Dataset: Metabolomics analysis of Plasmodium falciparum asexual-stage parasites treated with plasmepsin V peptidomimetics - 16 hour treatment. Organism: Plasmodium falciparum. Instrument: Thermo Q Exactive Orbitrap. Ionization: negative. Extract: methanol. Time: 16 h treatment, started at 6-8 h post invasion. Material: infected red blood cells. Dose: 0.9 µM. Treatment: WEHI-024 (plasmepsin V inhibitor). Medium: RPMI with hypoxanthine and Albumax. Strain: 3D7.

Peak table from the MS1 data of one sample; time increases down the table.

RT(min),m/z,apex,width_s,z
13.88,196.064,6.9e4,17,-
13.88,128.901,6.5e4,10,-
13.88,242.080,6.2e4,10,-
13.90,418.112,2.2e5,13,-
13.90,318.720,1.9e5,14,-
13.90,166.861,1.4e5,17,-
13.90,248.054,1.4e5,21,-
13.90,126.904,9.2e4,11,-
13.90,149.009,8.9e4,16,-
13.90,392.653,8.5e4,11,-
13.90,390.656,8.1e4,11,-
13.90,144.870,6.4e4,11,-
13.90,170.997,6.1e4,10,-
13.90,448.614,4.5e4,7,-
13.90,417.180,4.5e4,9,-
13.92,334.694,2.1e5,11,-
13.92,256.767,2.0e5,13,-
13.92,112.896,1.7e5,20,-
13.92,330.700,1.3e5,10,-
13.92,210.932,1.2e5,9,-
13.92,186.829,1.2e5,13,-
13.92,314.726,1.2e5,16,-
13.92,420.110,8.5e4,10,-
13.92,320.717,8.4e4,12,-
13.92,466.586,6.6e4,8,-
13.92,394.650,6.2e4,11,-
13.92,376.680,5.7e4,5,-
13.92,409.186,5.5e4,5,-
13.92,469.853,4.5e4,9,-
13.93,332.697,2.4e5,11,-
13.93,260.761,2.0e5,11,-
13.93,319.990,8.3e4,13,-
13.93,406.630,8.2e4,10,-
13.93,348.987,8.0e4,15,-
13.93,130.957,6.9e4,10,-
13.93,482.560,6.3e4,5,-
13.93,484.557,5.5e4,5,-
13.93,213.007,5.4e4,7,-
13.93,266.044,5.3e4,9,-
13.93,468.583,5.3e4,9,-
13.93,103.999,5.2e4,14,-
13.93,221.155,4.5e4,6,-
13.95,208.935,2.3e5,10,-
13.95,650.140,1.0e5,14,-
13.95,410.124,9.5e4,10,2
13.95,96.981,8.8e4,13,-
13.95,209.067,8.6e4,15,-
13.95,96.958,7.3e4,18,-
13.95,262.759,6.9e4,8,-
13.95,132.946,6.4e4,6,-
13.95,195.081,4.8e4,9,-
13.95,643.759,4.7e4,9,-
13.96,168.025,1.5e5,9,-
13.96,347.075,1.3e5,13,-
13.96,96.963,9.5e4,12,-
13.96,408.627,7.2e4,9,-
13.96,331.150,5.9e4,9,-
13.96,193.035,5.0e4,9,-
13.96,209.934,4.3e4,6,-
13.98,149.046,1.2e5,21,-
13.98,477.921,1.2e5,13,-
13.98,350.984,6.4e4,12,-
13.98,625.787,5.8e4,9,-
13.98,236.105,4.6e4,17,-
13.98,193.050,4.5e4,10,-
13.98,171.066,4.5e4,37,-
13.98,479.919,4.4e4,8,-
14.00,329.153,1.9e5,18,-
14.00,175.061,1.0e5,19,-
14.00,96.977,9.0e4,5,-
14.00,99.970,7.6e4,21,-
14.00,641.761,7.4e4,4,-
14.00,549.856,7.3e4,9,-
14.00,215.054,6.5e4,10,-
14.01,569.826,7.4e4,6,-
14.01,553.850,6.3e4,8,-
14.01,132.900,5.0e4,12,-
14.03,491.897,2.3e5,12,-
14.03,567.827,1.3e5,8,-
14.03,371.219,9.5e4,13,-
14.03,455.938,8.6e4,10,-
14.03,219.978,6.9e4,14,-
14.03,249.109,5.1e4,10,-
14.04,493.894,2.2e5,10,-
14.04,167.837,2.1e5,15,-
14.04,171.831,1.8e5,12,-
14.04,264.138,1.3e5,10,-
14.04,475.924,1.3e5,12,-
14.04,565.831,9.0e4,11,-
14.04,129.019,8.9e4,4,-
14.04,403.989,8.2e4,16,-
14.04,551.853,8.2e4,11,-
14.04,418.968,7.9e4,8,-
14.04,92.933,7.1e4,17,-
14.04,421.960,6.8e4,5,-
14.04,218.067,6.8e4,10,-
14.04,597.388,6.6e4,11,-
14.04,173.830,6.5e4,7,-
14.04,191.056,6.3e4,14,-
14.04,329.062,6.3e4,12,-
14.04,800.966,5.4e4,11,-
14.06,136.892,2.4e5,35,-
14.06,401.991,2.0e5,15,-
14.06,174.828,1.6e5,13,-
14.06,136.863,1.6e5,32,-
14.06,160.842,1.5e5,13,-
14.06,162.839,1.5e5,14,-
14.06,136.923,1.3e5,25,-
14.06,453.941,1.2e5,14,-
14.06,313.904,8.4e4,8,-
14.07,364.036,9.0e4,10,-
14.07,763.007,5.8e4,12,-
14.07,279.925,5.6e4,7,-
14.07,203.985,5.2e4,15,-
14.09,306.145,1.3e5,9,-
14.09,277.928,9.0e4,8,-
14.09,112.985,6.8e4,6,-
14.09,725.050,6.5e4,11,-
14.11,491.309,2.0e5,43,-
14.11,306.018,1.8e5,6,-
14.11,288.066,1.4e5,10,-
14.11,342.053,1.3e5,11,-
14.11,168.036,1.2e5,10,-
14.11,131.054,8.3e4,10,-
14.11,495.892,7.8e4,11,-
14.11,160.007,5.9e4,7,-
14.12,90.936,1.9e5,23,-
14.12,193.123,5.1e4,10,-
14.14,205.992,1.5e5,12,-
14.14,689.073,1.4e5,15,-
14.14,254.078,1.1e5,10,-
14.14,511.078,1.0e5,11,-
14.14,635.143,7.7e4,5,-
14.14,782.187,7.0e4,9,-
14.14,177.034,6.5e4,8,-
14.14,135.541,5.9e4,8,-
14.15,549.034,1.5e5,12,-
14.15,143.046,9.2e4,16,-
14.15,210.088,7.6e4,10,-
14.15,551.031,7.4e4,8,-
14.15,624.964,5.9e4,9,-
14.15,622.968,5.7e4,11,-
14.17,153.532,7.0e4,8,-
14.17,820.143,7.0e4,9,-
14.17,188.021,6.4e4,8,-
14.17,129.541,4.7e4,12,-
14.17,227.202,4.5e4,21,-
14.18,241.950,1.2e5,9,-
14.18,727.034,1.0e5,14,-
14.18,497.083,5.0e4,9,-
14.18,476.104,4.8e4,7,-
14.20,606.172,6.6e4,9,-
14.20,190.039,5.8e4,10,-
14.20,243.948,5.4e4,7,-
14.20,115.004,4.9e4,4,-
14.21,306.029,1.4e5,16,-
14.21,306.000,7.3e4,4,-
14.21,366.014,5.8e4,8,-
14.21,186.020,5.6e4,8,-
14.21,491.085,5.4e4,8,-
14.21,455.920,4.9e4,6,-
14.21,214.045,4.6e4,7,-
14.21,172.882,4.4e4,6,-
14.23,475.102,1.7e5,11,-
14.23,152.044,1.1e5,11,-
14.23,373.020,4.8e4,6,-
14.25,123.902,2.4e5,78,-
14.25,250.093,1.5e5,15,-
14.25,89.024,1.2e5,22,-
14.25,489.143,7.0e4,7,-
14.25,147.030,5.0e4,21,-
14.26,513.057,1.8e5,10,-
14.26,394.147,9.1e4,7,-
14.26,358.136,7.0e4,8,-
14.26,481.946,6.9e4,16,-
14.26,437.000,6.0e4,7,-
14.26,515.056,5.7e4,6,-
14.26,283.114,4.8e4,8,-
14.26,228.848,4.4e4,13,-
14.26,127.051,4.3e4,7,-
14.28,267.974,2.3e5,11,-
14.28,186.029,8.8e4,11,-
14.28,399.044,5.5e4,7,-
14.28,225.062,4.9e4,10,-
14.28,127.897,4.7e4,11,-
14.28,536.956,4.2e4,7,-
14.29,223.985,2.2e5,11,-
14.29,310.127,1.6e5,9,-
14.29,367.931,1.2e5,9,-
14.29,329.975,9.8e4,10,-
14.29,323.088,9.3e4,8,-
14.29,337.043,8.6e4,9,-
14.29,313.128,8.6e4,8,-
14.29,443.989,7.4e4,11,-
14.29,165.040,5.3e4,19,-
14.29,252.000,4.2e4,6,-
14.31,305.930,1.7e5,9,-
14.31,125.900,1.2e5,77,-
14.31,287.077,1.1e5,8,-
14.31,315.071,1.0e5,12,-
